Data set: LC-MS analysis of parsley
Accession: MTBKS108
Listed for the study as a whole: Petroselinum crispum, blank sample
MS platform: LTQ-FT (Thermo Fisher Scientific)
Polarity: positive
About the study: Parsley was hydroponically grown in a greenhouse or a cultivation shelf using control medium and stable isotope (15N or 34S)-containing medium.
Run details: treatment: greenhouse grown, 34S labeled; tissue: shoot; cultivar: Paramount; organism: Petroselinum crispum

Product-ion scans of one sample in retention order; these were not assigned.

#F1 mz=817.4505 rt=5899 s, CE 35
(799.6685 21.9); (798.2530 22.0); (729.4024 19.4); (719.5833 28.5); (655.5013 100.0); (654.3466 50.3); (567.2701 34.0); (565.3768 23.8); (507.3586 92.6); (493.2812 24.5)

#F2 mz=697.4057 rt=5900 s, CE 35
(679.6710 16.1); (661.9124 16.7); (500.0624 47.7); (498.9759 79.8); (498.0983 100.0); (497.0731 61.8); (325.0867 14.7); (324.0704 16.9); (237.0169 16.3); (234.9931 27.0)

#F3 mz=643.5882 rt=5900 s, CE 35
(625.6467 100.0); (625.0178 37.4); (607.5015 54.2); (597.5217 18.7); (585.5026 33.2); (583.3348 28.2); (567.4631 16.3); (533.6658 20.2); (513.2045 20.3); (397.2677 28.5)

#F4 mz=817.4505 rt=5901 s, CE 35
(800.5544 57.5); (760.5802 48.2); (758.4029 41.1); (756.5704 74.4); (687.5901 66.2); (656.4390 48.0); (612.6589 49.3); (567.6151 39.8); (508.2410 100.0); (494.2856 41.2)

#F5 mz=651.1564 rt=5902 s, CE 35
(632.7766 3.3); (614.7083 4.5); (565.1115 6.2); (519.0560 58.6); (453.0104 26.5); (433.2110 4.1); (411.1541 3.3); (271.0446 100.0); (234.9970 4.8); (191.0345 3.9)

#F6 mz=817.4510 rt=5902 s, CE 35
(799.5984 57.8); (798.5660 43.1); (787.2850 42.5); (655.5078 77.2); (654.3472 70.0); (567.4642 100.0); (507.3582 81.3); (467.2485 29.0); (411.0698 29.2); (395.1737 43.3)

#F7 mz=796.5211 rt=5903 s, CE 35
(780.0250 62.6); (763.0060 77.5); (752.2975 60.5); (666.2862 81.2); (635.0183 80.8); (616.3969 66.3); (594.7744 62.6); (501.4303 100.0); (468.4792 93.0); (385.0562 87.1)

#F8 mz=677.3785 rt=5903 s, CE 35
(663.7315 41.4); (660.7734 75.2); (659.6086 100.0); (641.7203 33.3); (632.2386 30.8); (614.3174 29.7); (604.5717 60.6); (603.5134 39.8); (510.3760 39.9); (191.1671 25.7)

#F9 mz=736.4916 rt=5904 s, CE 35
(595.5079 100.0)

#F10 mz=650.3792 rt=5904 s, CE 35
(615.1572 8.3); (614.3846 7.0); (453.0311 100.0); (410.9518 9.4); (322.9718 9.1); (309.1162 10.8); (279.0923 10.8); (265.1119 6.9); (235.0229 16.8); (190.9916 18.1)

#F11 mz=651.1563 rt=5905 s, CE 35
(615.0994 6.0); (614.4945 7.0); (565.1107 6.1); (519.1299 59.3); (453.0720 62.3); (411.0293 5.0); (278.9367 7.1); (271.0398 100.0); (234.9882 9.0); (190.9801 8.5)

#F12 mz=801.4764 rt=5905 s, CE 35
(703.4158 14.8); (689.5472 3.0); (551.3430 32.2); (492.3777 3.5); (491.2714 100.0); (453.3955 3.3); (333.3587 4.5)

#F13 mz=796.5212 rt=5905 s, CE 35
(780.2305 100.0); (763.3971 21.4); (754.3448 17.6); (748.3936 13.2); (667.3033 17.6); (666.3389 19.8); (635.6462 49.4); (534.3844 14.8); (467.4893 21.5); (455.2993 14.8)

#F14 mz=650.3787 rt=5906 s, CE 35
(614.8898 18.9); (614.0963 7.3); (453.1794 100.0); (452.5214 13.0); (410.9394 14.1); (309.0779 8.4); (279.0439 15.5); (265.0617 10.0); (235.0182 20.2); (191.0162 16.9)

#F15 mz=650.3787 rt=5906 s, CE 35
(615.0364 6.8); (565.0289 5.4); (519.0743 62.4); (454.2181 15.1); (453.0873 35.7); (411.0510 6.3); (278.9416 4.1); (271.0811 100.0); (235.0718 7.0); (191.0003 7.9)

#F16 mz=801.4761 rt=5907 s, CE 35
(703.3914 15.9); (551.3259 34.6); (492.3205 3.0); (491.3662 100.0); (453.3033 3.8); (333.2200 3.5)

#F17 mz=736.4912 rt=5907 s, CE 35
(596.4446 100.0); (595.5076 29.2); (493.3487 12.0); (485.3711 4.0)

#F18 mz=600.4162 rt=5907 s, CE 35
(583.2512 20.1); (582.2939 100.0); (564.3400 22.3); (557.2174 17.4); (516.3638 28.9); (365.1439 13.8); (301.3463 13.5); (255.3099 14.6); (233.2400 13.0); (221.1169 18.2)

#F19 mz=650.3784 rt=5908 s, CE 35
(615.9197 7.2); (565.1342 6.5); (519.0960 55.9); (454.0728 20.9); (453.0239 46.3); (411.0587 6.0); (278.7949 5.2); (271.0363 100.0); (234.9577 9.4); (191.0049 8.2)

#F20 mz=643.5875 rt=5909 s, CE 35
(625.4366 100.0); (585.4849 31.0); (548.8486 31.0); (513.5217 23.7); (443.0254 13.1); (391.2256 16.6); (381.3035 13.6); (339.1879 12.7); (271.0565 13.3); (267.0198 15.5)

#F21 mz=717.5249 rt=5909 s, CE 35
(699.4030 11.4); (583.2990 100.0); (569.3260 3.0); (521.3499 5.1); (519.2510 22.0); (505.3329 4.7); (491.3533 9.9); (453.2350 3.4); (439.3177 5.8)

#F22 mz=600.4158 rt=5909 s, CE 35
(582.5390 100.0); (565.3912 9.1); (564.6877 13.7); (557.0797 14.6); (515.9167 16.4); (447.3557 8.8); (365.2868 13.6); (361.2277 8.6); (317.2899 8.5); (255.2950 8.7)

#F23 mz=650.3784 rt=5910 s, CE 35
(616.9976 18.3); (520.2232 92.2); (519.2234 25.0); (455.1193 43.3); (454.1730 42.4); (453.1068 69.2); (272.0840 89.7); (271.1058 100.0); (235.0537 20.2); (191.0793 15.6)

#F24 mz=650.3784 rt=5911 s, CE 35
(616.3979 18.3); (520.2156 100.0); (519.1635 20.1); (455.1172 67.6); (454.0941 52.1); (453.0480 86.5); (272.0469 83.1); (271.0203 87.3); (235.0468 22.9); (190.8691 19.9)

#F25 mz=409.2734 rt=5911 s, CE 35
(392.3167 100.0); (391.4578 18.7); (336.2398 14.3); (301.2807 16.4); (300.2620 13.7); (288.1737 33.1); (231.1848 11.9); (229.2303 10.5); (222.2040 17.5); (202.1057 11.7)

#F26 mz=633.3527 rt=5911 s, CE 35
(616.6257 9.3); (615.4183 100.0); (614.0040 7.8); (597.4902 14.7); (596.7651 13.1); (575.6077 12.5); (573.2123 15.3); (545.6243 13.3); (541.0988 6.6); (429.3577 11.3)

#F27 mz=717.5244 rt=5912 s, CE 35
(699.3093 16.2); (671.1683 4.9); (583.4238 100.0); (520.4069 5.6); (519.4167 57.7); (509.1125 7.8); (491.4453 11.1); (439.2643 16.3); (415.3802 4.8); (221.2618 6.3)

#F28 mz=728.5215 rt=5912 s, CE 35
(711.3079 45.8); (710.4636 100.0); (690.5491 16.9); (599.6373 87.8); (571.4743 18.7); (531.2917 24.8); (481.4775 19.3); (403.2953 15.9); (358.1940 19.4); (249.0629 16.1)

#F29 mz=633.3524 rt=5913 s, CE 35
(615.6284 100.0); (614.9738 32.1); (597.6964 48.9); (575.5322 46.2); (573.3807 42.0); (571.4682 21.5); (553.7155 25.1); (475.3049 20.6); (409.3712 25.1); (268.2600 20.4)

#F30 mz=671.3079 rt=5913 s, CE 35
(653.3224 100.0); (613.3381 78.6); (565.4402 48.6); (533.6133 32.6); (529.5212 31.1); (523.1474 31.3); (517.4028 36.2); (491.0225 39.2); (473.3435 43.3); (237.1932 34.6)

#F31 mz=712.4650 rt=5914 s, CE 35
(694.1470 13.1); (676.4481 7.5); (600.5323 59.9); (599.5410 24.2); (596.4797 6.3); (529.4453 7.6); (515.4152 100.0); (426.2504 7.5); (411.2206 6.8); (292.9558 6.0)

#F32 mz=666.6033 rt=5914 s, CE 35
(648.9053 14.1); (648.2395 100.0); (630.3987 20.4); (535.1658 17.2); (515.4186 21.3); (499.6071 24.7); (453.2125 18.0); (411.9516 14.7); (361.2534 14.2); (277.1464 13.6)

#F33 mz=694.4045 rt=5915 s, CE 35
(658.5530 7.2); (497.0541 100.0); (455.2013 9.2); (454.5132 3.2); (366.9772 5.1); (323.1038 12.1); (309.0286 9.6); (278.9584 16.1); (265.0792 7.6); (234.9667 21.7)

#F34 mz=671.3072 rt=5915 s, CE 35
(653.5151 100.0); (652.6639 75.3); (635.6531 28.7); (621.5533 21.3); (613.3655 48.0); (582.4913 16.5); (579.4964 16.1); (509.3616 18.3); (465.2352 21.0); (349.1307 17.9)

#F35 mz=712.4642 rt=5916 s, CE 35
(694.5101 9.6); (676.9289 13.9); (600.5390 44.5); (599.7722 30.8); (577.9011 7.1); (533.3871 16.1); (515.3970 100.0); (511.0941 6.5); (508.0888 7.1); (255.0342 5.8)

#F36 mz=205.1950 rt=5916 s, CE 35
(163.0828 10.6); (149.0185 100.0); (135.0206 31.1); (122.9691 13.9); (121.0084 18.2); (109.0477 26.2); (107.0691 5.4); (94.9376 17.3); (80.9683 3.2)

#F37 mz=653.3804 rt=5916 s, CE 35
(635.4284 31.9); (617.4719 32.6); (521.1501 53.0); (456.1906 60.1); (455.0871 63.6); (454.0810 100.0); (453.0591 39.4); (273.0737 19.2); (272.0457 33.0); (271.0500 37.0)

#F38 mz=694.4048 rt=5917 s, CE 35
(676.4508 3.5); (658.7289 9.1); (497.1469 100.0); (454.9896 10.6); (367.0079 5.7); (322.9802 14.9); (309.1657 8.2); (278.8779 13.9); (265.0235 5.8); (235.0348 22.9)

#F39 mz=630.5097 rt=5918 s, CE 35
(613.5545 100.0); (612.8759 12.9); (595.4310 21.0); (521.5399 5.7); (503.4085 3.1); (337.3941 6.1); (335.2894 19.4); (333.3519 6.2)

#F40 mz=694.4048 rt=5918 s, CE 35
(658.9718 8.4); (498.2200 56.9); (497.0400 100.0); (454.9915 17.1); (395.2380 8.5); (367.0561 8.2); (323.0249 14.7); (309.2645 9.1); (278.7687 14.6); (234.9020 28.3)

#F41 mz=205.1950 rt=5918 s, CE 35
(163.1657 10.7); (149.0408 100.0); (135.1094 28.4); (123.0125 13.5); (121.1350 20.0); (108.9611 22.6); (107.0656 6.5); (94.9207 19.2); (80.9438 5.2)

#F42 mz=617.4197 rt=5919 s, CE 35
(600.3275 9.9); (599.5068 100.0); (598.8508 15.1); (581.5848 13.4); (559.6092 13.3); (557.3948 15.8); (525.4332 15.0); (381.2488 9.9); (295.2563 9.1); (265.0690 9.7)

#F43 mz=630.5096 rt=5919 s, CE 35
(613.3866 100.0); (595.4888 10.6); (594.6703 3.2); (337.2620 5.1); (335.3593 10.9)

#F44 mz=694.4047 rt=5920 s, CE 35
(659.0388 9.4); (498.1539 62.7); (497.0484 100.0); (456.1013 11.4); (455.0591 12.2); (395.2601 20.7); (322.9469 17.7); (278.9435 15.4); (235.9996 8.4); (235.0762 30.0)

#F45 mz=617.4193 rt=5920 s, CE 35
(599.4445 100.0); (581.5219 18.4); (559.5723 10.2); (529.2596 9.0); (426.9839 11.4); (399.1540 6.0); (395.0652 7.2); (390.9970 6.7); (362.3309 8.1); (283.3383 11.6)

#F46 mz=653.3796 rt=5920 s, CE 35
(635.5496 23.6); (617.8453 43.7); (521.2145 41.6); (456.1262 41.6); (455.0846 79.4); (454.0957 100.0); (453.0890 45.1); (272.1775 36.8); (271.0460 47.3); (234.9742 21.4)

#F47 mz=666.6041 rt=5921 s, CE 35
(648.5104 100.0); (611.9563 10.9); (570.4570 13.7); (455.1843 11.6); (418.2645 10.7); (410.3400 11.7); (330.3348 10.3); (324.8369 14.4); (235.9043 9.8); (190.9379 10.3)

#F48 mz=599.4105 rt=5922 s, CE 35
(581.3770 100.0); (563.2920 25.3); (541.5850 15.7); (539.5220 10.5); (507.3713 11.8); (409.1857 14.3); (377.2633 12.8); (339.2416 11.0); (285.2515 9.6); (221.1371 10.5)

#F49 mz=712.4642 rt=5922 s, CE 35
(677.2770 25.9); (639.0373 21.5); (610.8704 14.5); (601.4285 21.7); (596.2371 15.4); (585.2180 16.0); (516.4379 100.0); (515.7007 21.2); (476.5668 16.6); (394.4086 15.6)

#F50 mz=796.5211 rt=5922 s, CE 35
(778.7512 79.7); (777.7402 72.9); (760.5933 59.0); (634.2465 74.2); (633.4146 100.0); (616.6562 71.6); (599.2936 65.1); (570.5768 97.2); (473.1991 61.1); (333.3195 61.2)

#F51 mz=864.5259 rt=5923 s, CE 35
(846.9986 98.5); (828.9565 20.4); (725.8614 5.5); (683.1204 100.0); (665.0894 12.5); (647.3892 14.8); (519.3121 9.7); (501.5104 33.6); (483.1947 9.1); (465.5314 7.5)

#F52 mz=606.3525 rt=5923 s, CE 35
(570.9171 19.5); (569.9869 5.2); (409.1339 100.0); (367.0701 18.4); (322.9935 6.6); (308.9132 10.7); (278.8998 9.2); (265.0201 5.4); (234.8823 8.4); (190.9294 21.7)

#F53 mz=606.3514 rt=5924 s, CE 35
(570.8862 23.6); (570.0863 7.9); (409.2180 100.0); (367.0472 13.8); (323.0374 6.7); (309.0915 11.9); (279.0012 13.7); (264.9702 8.8); (234.9482 8.7); (191.0120 26.4)

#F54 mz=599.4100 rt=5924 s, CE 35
(581.4485 100.0); (563.4476 9.6); (525.0692 9.1); (459.4044 9.8); (441.2222 8.4); (417.2570 14.0); (391.3824 10.3); (377.3253 17.1); (365.2017 14.6); (221.0055 12.0)

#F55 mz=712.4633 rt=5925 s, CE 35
(695.6038 19.7); (653.3967 18.4); (609.0613 45.5); (601.4727 27.4); (592.3297 19.7); (583.3109 21.3); (555.3498 27.6); (534.5181 24.7); (516.5177 100.0); (394.3969 28.0)

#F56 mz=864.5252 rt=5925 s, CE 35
(847.2014 97.7); (846.5383 36.6); (804.3843 14.8); (793.6996 10.4); (786.7480 11.0); (683.0559 100.0); (665.2172 20.3); (519.2443 56.0); (518.5098 11.6); (501.3976 29.4)

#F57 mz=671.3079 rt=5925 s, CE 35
(655.3393 83.0); (654.6246 100.0); (653.4205 89.9); (614.6000 95.7); (613.4600 59.9); (612.5043 45.4); (448.1212 46.4); (447.2476 54.9); (374.1047 37.7); (346.4196 39.0)

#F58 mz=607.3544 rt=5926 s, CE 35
(589.4490 8.4); (571.9013 39.8); (547.2652 16.7); (410.0608 100.0); (409.0811 55.2); (368.0968 11.1); (266.0242 10.6); (264.8940 10.4); (192.0348 11.4); (191.0747 21.3)

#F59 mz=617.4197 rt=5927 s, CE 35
(600.3297 100.0); (583.2509 18.2); (582.3572 18.6); (560.5623 12.5); (547.2855 11.3); (462.1616 8.0); (396.2339 11.2); (388.2739 14.6); (288.3204 10.2); (195.0615 8.6)

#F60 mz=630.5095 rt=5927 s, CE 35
(614.5402 100.0); (613.4472 22.8); (596.5695 7.0); (540.4272 5.2); (504.5590 4.2); (499.3152 4.0); (443.2684 4.6); (337.2619 4.1); (336.3060 16.1); (333.3623 4.5)

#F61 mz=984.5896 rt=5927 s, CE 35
(966.2229 73.6); (929.6205 70.1); (838.5449 70.2); (686.6556 56.4); (680.2473 77.8); (638.2964 85.0); (607.4061 60.8); (605.6064 100.0); (533.2671 59.0); (355.2149 55.0)

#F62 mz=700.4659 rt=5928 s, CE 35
(681.7313 11.7); (665.4030 5.6); (664.7397 11.1); (647.4301 72.5); (585.0499 7.5); (565.5971 6.1); (503.4739 100.0); (411.3548 9.6); (371.2286 6.6); (281.1615 7.0)

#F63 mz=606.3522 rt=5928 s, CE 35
(571.9706 37.3); (410.0991 100.0); (409.0570 72.1); (368.1616 10.7); (366.9573 11.0); (310.0665 9.1); (278.8048 10.8); (235.0361 9.6); (191.9938 9.4); (191.0099 26.6)

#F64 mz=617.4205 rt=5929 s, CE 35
(601.3684 14.2); (600.3730 100.0); (583.3095 19.0); (582.1641 16.4); (558.3500 31.3); (460.6717 24.0); (427.4448 10.7); (381.8549 15.4); (363.3246 12.1); (313.3488 10.0)

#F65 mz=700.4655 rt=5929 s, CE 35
(682.6188 24.7); (665.4013 21.7); (664.7421 10.7); (647.4373 57.0); (641.7684 15.6); (629.3876 9.1); (565.9845 7.4); (503.3958 100.0); (444.8181 7.9); (355.0558 8.7)

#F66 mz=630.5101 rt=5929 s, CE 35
(614.6816 100.0); (613.9926 66.5); (596.5368 21.3); (587.4811 7.8); (573.3815 7.0); (516.7669 6.3); (489.6951 6.8); (335.2214 6.4); (262.1238 9.8); (261.0967 7.3)

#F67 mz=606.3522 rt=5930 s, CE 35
(572.6314 67.2); (411.0585 76.0); (410.2504 68.4); (409.0822 100.0); (367.0825 16.0); (311.0861 16.3); (267.1795 13.8); (235.1519 15.3); (191.9971 17.2); (190.9013 25.2)

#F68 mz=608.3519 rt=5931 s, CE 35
(572.7325 68.8); (411.1511 89.2); (410.1835 71.7); (409.0973 100.0); (369.1529 13.8); (367.0500 15.1); (278.8215 23.8); (266.9982 18.9); (191.9704 15.9); (190.9698 28.0)

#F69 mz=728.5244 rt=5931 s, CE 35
(711.3751 39.2); (710.7349 53.9); (693.2055 19.1); (690.7294 13.0); (675.3372 17.4); (599.5695 100.0); (531.3788 19.9); (516.2048 12.9); (505.4135 14.6); (358.1030 14.0)

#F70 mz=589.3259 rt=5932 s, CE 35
(572.5123 19.0); (571.2550 82.4); (558.3689 21.2); (531.3798 23.7); (530.3295 39.3); (529.3122 100.0); (485.1755 16.8); (325.1617 28.4); (307.3740 32.4); (281.7136 28.1)

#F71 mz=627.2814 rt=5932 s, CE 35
(609.4919 67.8); (608.7033 100.0); (595.2491 27.8); (515.4430 31.2); (393.2006 75.0); (375.2219 49.5); (374.3335 57.7); (373.3221 29.0); (291.1782 24.4); (271.1780 26.1)

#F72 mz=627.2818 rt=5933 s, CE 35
(609.5322 100.0); (608.5518 61.2); (600.7070 27.5); (570.4474 24.2); (569.3351 23.6); (567.0894 51.7); (565.0735 33.2); (375.2881 90.9); (374.2841 75.9); (254.9868 23.3)

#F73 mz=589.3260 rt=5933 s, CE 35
(571.9174 8.1); (571.3096 42.7); (570.4117 14.2); (531.4962 9.6); (530.3306 20.7); (529.2497 100.0); (517.3430 13.0); (515.2344 15.2); (473.4210 10.3); (281.1498 17.2)

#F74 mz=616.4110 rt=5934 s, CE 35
(599.1437 8.9); (598.3162 100.0); (580.9398 12.5); (558.3499 17.2); (540.1946 8.2); (514.5644 7.9); (435.1136 9.8); (430.3134 16.2); (377.1531 10.9); (299.2192 9.8)

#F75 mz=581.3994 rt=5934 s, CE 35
(563.5439 100.0); (562.9382 19.7); (523.3834 21.3); (521.3915 22.4); (441.3537 9.6); (413.4222 19.7); (329.3351 8.4); (299.2464 9.3); (287.2249 16.4); (221.2505 12.9)

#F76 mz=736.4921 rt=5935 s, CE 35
(595.4354 100.0)

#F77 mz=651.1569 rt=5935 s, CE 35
(614.8194 15.3); (519.1054 33.7); (453.0809 100.0); (411.1305 10.9); (309.0817 8.1); (278.8438 11.0); (271.0532 56.5); (265.0273 6.2); (235.0311 15.6); (190.9151 13.0)

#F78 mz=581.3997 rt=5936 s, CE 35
(563.4202 100.0); (537.3671 8.8); (523.5056 13.9); (521.4464 11.4); (507.4350 8.9); (417.3759 14.2); (413.3612 27.0); (395.2739 11.9); (342.9838 9.6); (287.1675 11.7)

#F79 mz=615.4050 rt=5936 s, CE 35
(598.2776 16.3); (597.3652 100.0); (596.2604 7.0); (579.4525 14.6); (557.5125 12.3); (541.4194 5.4); (429.2776 11.3); (341.2929 5.5); (287.0910 7.1); (221.1823 5.5)

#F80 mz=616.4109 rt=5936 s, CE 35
(599.1858 5.0); (598.3876 100.0); (582.8138 6.6); (581.1035 10.7); (580.2704 7.2); (556.3417 7.6); (390.4787 6.4); (311.3404 5.9); (307.3710 12.0); (288.2906 5.1)

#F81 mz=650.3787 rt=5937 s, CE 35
(614.8685 17.6); (614.1918 6.6); (453.1700 100.0); (452.5488 12.1); (410.9487 16.2); (322.9119 6.7); (309.1070 10.7); (278.8417 11.3); (235.0358 17.9); (191.0315 17.3)

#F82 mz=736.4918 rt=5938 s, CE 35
(595.4598 100.0)

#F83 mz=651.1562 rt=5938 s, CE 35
(615.0220 11.6); (614.3598 8.9); (519.1716 59.2); (453.0790 100.0); (411.0181 11.1); (309.0568 8.8); (278.9540 7.9); (271.1578 93.7); (235.0292 15.8); (190.9648 15.3)

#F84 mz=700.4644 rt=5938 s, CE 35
(683.5910 10.9); (682.9100 11.9); (666.1229 27.0); (655.4164 7.2); (648.4398 45.6); (627.5386 7.0); (565.3511 6.6); (504.4426 100.0); (503.3296 39.6); (267.8367 6.5)

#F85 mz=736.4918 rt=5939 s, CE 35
(719.2935 3.4); (596.5237 100.0); (595.7411 39.0)

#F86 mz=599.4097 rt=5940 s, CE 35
(582.3535 100.0); (564.5045 21.0); (558.5101 22.0); (542.4690 45.9); (460.2382 18.3); (459.3885 19.0); (432.4099 25.2); (418.3771 16.8); (378.4235 33.1); (377.3238 21.7)

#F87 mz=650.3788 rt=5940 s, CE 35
(614.9507 11.4); (614.1425 10.0); (453.1102 100.0); (411.0483 12.2); (322.8774 5.6); (308.9664 8.5); (278.9922 9.4); (265.0699 8.8); (235.0966 16.3); (191.0628 16.8)

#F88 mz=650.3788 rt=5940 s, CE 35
(615.8303 3.5); (565.1003 6.0); (519.1183 56.5); (454.1570 11.2); (453.0284 16.9); (433.0674 5.7); (410.9919 3.1); (271.0458 100.0); (234.9224 3.0); (190.9957 3.2)

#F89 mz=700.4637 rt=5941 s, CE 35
(683.0603 21.4); (666.4583 11.6); (665.7508 31.6); (648.5220 46.9); (647.8933 34.5); (642.7546 8.9); (521.3422 6.5); (504.4207 100.0); (503.4150 41.4); (281.0107 8.7)

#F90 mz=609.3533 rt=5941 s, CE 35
(573.8467 75.3); (412.1732 70.5); (411.0720 88.2); (410.0201 100.0); (409.0221 64.5); (312.0677 16.5); (268.0519 15.2); (192.8604 20.8); (191.9757 17.7); (190.9533 30.0)

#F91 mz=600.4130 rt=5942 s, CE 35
(582.4447 100.0); (564.4484 45.5); (558.5139 22.1); (542.4297 30.2); (524.2532 16.6); (432.3577 20.2); (418.4303 16.2); (378.3790 21.0); (366.3146 22.0); (209.1858 18.1)

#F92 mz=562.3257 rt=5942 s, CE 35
(544.4484 4.1); (526.6652 36.0); (365.1529 100.0); (352.8398 5.6); (309.0426 13.0); (277.0490 3.5); (264.9949 10.2); (234.9239 9.2); (190.9921 5.2)

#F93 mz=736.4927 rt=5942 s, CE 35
(596.4800 100.0); (595.6178 31.2)

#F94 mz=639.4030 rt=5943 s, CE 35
(621.4598 66.8); (603.4506 4.9); (581.3386 100.0); (563.4318 39.0); (547.3645 33.3); (533.4168 17.8); (515.3396 8.5); (489.4316 7.9); (471.3544 5.3); (457.2905 5.9)

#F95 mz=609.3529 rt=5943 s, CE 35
(591.5182 22.0); (573.8657 73.8); (412.1252 62.8); (411.0914 71.2); (410.0593 100.0); (409.0278 49.2); (369.1305 19.2); (267.2980 18.4); (192.8490 19.6); (191.0522 34.2)

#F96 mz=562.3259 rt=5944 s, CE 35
(526.8108 31.4); (365.0903 100.0); (352.9664 3.8); (309.0068 10.9); (265.0743 13.5); (235.0361 6.1); (191.0042 4.0)

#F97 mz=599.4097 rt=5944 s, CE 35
(583.3116 100.0); (543.4702 35.3); (542.5117 21.8); (433.2086 20.5); (419.2957 22.1); (411.1417 36.2); (393.2984 23.9); (381.4045 18.4); (379.4057 20.8); (378.3151 25.5)

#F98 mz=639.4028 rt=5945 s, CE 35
(621.4095 71.4); (603.3995 7.7); (581.4492 100.0); (563.4305 41.5); (547.5399 29.1); (533.4280 13.5); (529.3924 4.1); (515.4234 7.8); (475.4377 6.7); (457.3035 5.5)

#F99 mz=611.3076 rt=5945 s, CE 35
(593.4413 100.0); (575.3605 29.6); (551.3600 46.2); (479.3053 31.3); (412.0278 34.1); (411.1411 23.8); (409.1623 20.3); (403.1143 28.6); (356.2167 30.8); (321.1924 26.1)

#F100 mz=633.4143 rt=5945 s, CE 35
(615.5066 100.0); (587.1739 38.9); (579.3024 15.1); (575.4454 18.6); (521.3769 31.9); (503.3054 24.1); (475.5560 13.2); (402.3118 22.1); (359.2592 20.3); (229.0393 15.1)

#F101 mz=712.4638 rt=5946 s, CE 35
(694.7630 8.3); (694.0845 11.1); (676.6423 8.4); (659.4853 11.1); (600.6503 32.0); (599.6102 33.3); (533.3350 33.8); (515.3547 100.0); (451.3959 11.0); (323.1122 6.2)

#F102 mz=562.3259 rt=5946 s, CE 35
(527.8643 21.1); (526.9295 29.3); (526.3106 7.2); (366.1632 36.3); (365.0936 100.0); (310.0119 4.6); (309.0693 4.6); (266.0214 5.9); (264.9269 11.6); (234.8760 8.1)

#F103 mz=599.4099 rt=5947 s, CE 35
(583.4513 100.0); (543.5006 24.6); (541.4158 19.9); (497.3126 12.8); (421.4079 13.8); (411.2962 43.8); (379.3690 21.5); (377.8836 16.7); (338.0369 13.1); (277.3148 22.3)

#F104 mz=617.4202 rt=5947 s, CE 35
(601.5572 100.0); (600.9014 12.7); (575.3470 35.6); (561.5497 62.6); (537.1754 11.4); (531.5255 20.0); (505.3946 20.4); (503.2547 12.8); (429.2614 28.5); (327.4033 12.2)

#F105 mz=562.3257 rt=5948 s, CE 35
(528.0666 8.5); (526.9700 38.2); (525.9946 5.7); (366.1549 26.4); (365.0612 100.0); (352.7729 5.1); (310.0747 3.8); (309.0240 9.7); (264.9465 9.8); (234.8898 6.5)

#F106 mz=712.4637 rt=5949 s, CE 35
(694.0955 5.8); (676.7077 4.9); (659.2290 11.7); (600.5527 17.1); (599.6352 5.7); (533.7089 11.8); (533.0541 12.5); (515.4177 100.0); (335.2703 4.9); (255.0261 8.7)

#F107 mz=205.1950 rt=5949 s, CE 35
(163.1997 15.1); (149.0479 100.0); (135.0798 36.2); (123.1119 14.3); (121.0767 25.5); (108.9870 31.8); (107.0535 7.6); (94.9369 25.3); (80.9937 4.7)

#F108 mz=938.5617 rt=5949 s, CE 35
(922.8234 27.2); (920.6694 36.1); (903.4639 53.8); (885.5967 51.3); (775.5935 37.1); (546.3840 44.6); (519.3600 57.6); (449.0970 100.0); (431.3545 52.4); (417.2275 73.1)

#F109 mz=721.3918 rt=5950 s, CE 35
(703.0836 43.4); (689.2023 100.0); (661.6317 21.2); (586.4410 15.9); (546.4008 16.6); (509.2873 93.1); (469.3005 20.7); (372.4196 16.4); (363.1349 16.2); (329.3995 19.2)

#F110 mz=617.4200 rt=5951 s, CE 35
(599.5001 100.0); (559.6710 7.7); (557.3524 6.2); (543.2347 5.9); (529.4990 6.8); (525.4313 11.7); (431.4730 23.0); (412.3000 6.4); (361.3351 7.1); (259.1515 6.3)

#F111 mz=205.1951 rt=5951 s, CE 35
(163.1740 13.4); (149.0756 100.0); (135.0963 37.3); (123.0069 13.5); (121.0372 27.2); (108.9390 30.4); (107.0288 7.0); (94.9431 25.1); (81.0210 4.3)

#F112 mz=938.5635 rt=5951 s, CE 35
(919.7822 88.1); (903.9527 51.1); (902.0990 56.4); (806.5380 80.8); (660.0856 62.9); (524.6661 63.0); (431.3095 100.0); (416.9680 86.4); (359.2816 88.7); (305.1953 53.2)

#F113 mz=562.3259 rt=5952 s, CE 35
(545.6192 9.0); (528.9255 24.9); (527.7663 59.3); (367.1451 33.6); (366.1070 100.0); (365.0527 95.6); (311.0280 8.0); (310.0875 9.4); (265.9668 10.6); (235.1660 7.1)

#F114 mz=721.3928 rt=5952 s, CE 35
(703.5413 42.1); (702.2161 37.1); (689.4246 78.4); (685.6099 21.8); (660.7636 27.1); (593.4468 34.4); (586.2903 23.5); (511.0328 18.8); (509.2150 100.0); (391.1134 22.0)

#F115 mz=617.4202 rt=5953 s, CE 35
(599.4796 100.0); (559.6107 15.6); (558.9347 13.8); (541.3132 14.5); (525.3774 7.9); (463.5025 6.2); (391.2218 10.1); (331.2880 8.4); (324.2930 5.8); (317.3342 7.2)

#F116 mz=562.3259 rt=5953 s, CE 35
(545.6439 9.6); (528.9291 21.1); (527.8339 64.5); (527.0192 7.9); (367.0765 26.5); (366.1097 100.0); (365.0867 95.5); (310.0884 12.7); (266.0022 8.7); (235.0274 8.8)

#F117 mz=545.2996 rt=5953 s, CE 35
(528.6596 4.1); (527.6157 24.2); (526.9197 9.7); (501.3862 4.8); (457.3660 3.8); (425.2627 4.8); (395.2248 10.1); (394.2443 100.0); (341.2213 4.0); (296.3257 17.0)

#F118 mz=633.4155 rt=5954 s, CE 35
(617.3813 11.0); (616.3220 100.0); (615.3311 15.2); (574.7293 12.1); (530.1889 11.1); (493.5674 39.4); (488.3148 12.9); (408.9709 37.6); (358.3616 11.1); (191.0165 16.6)
